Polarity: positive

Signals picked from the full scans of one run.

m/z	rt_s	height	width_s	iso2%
135.029	41	3.6e3	3	-
356.071	41	3.5e3	3	-
427.082	41	3.3e3	3	-
306.993	41	3.3e3	3	-
313.012	41	3.2e3	2	-
230.989	41	3.2e3	2	-
197.514	41	3.2e3	3	-
273.041	41	1.5e4	3	-
227.035	41	1.4e4	4	-
167.996	41	1.4e4	4	-
121.991	41	6.7e3	3	-
257.059	41	6.6e3	4	-
239.050	41	5.9e3	4	-
216.035	41	4.2e3	2	-
366.035	41	4.1e3	3	-
360.034	41	3.9e3	3	-
487.020	41	3.8e3	3	-
186.006	41	3.7e3	4	-
270.999	41	3.4e3	4	-
241.156	42	5.7e3	3	-
241.153	42	5.5e3	3	-
220.999	42	3.2e3	4	-
195.966	44	6.8e3	26	-
112.977	44	4.2e3	9	-
218.977	44	3.9e3	4	-
165.047	45	6.5e3	11	-
185.022	45	4.4e3	8	-
208.946	45	3.3e3	3	-
154.990	46	6.5e3	52	-
96.961	46	3.2e3	113	-
218.151	46	7.5e3	20	-
203.035	46	6.3e3	6	-
220.023	46	4.7e3	7	-
126.990	46	3.6e3	18	-
145.001	46	3.4e3	15	-
273.955	46	8.3e3	5	-
182.985	46	3.7e3	13	-
231.907	47	3.6e3	3	-
184.002	47	3.5e3	9	-
188.036	47	3.3e3	5	-
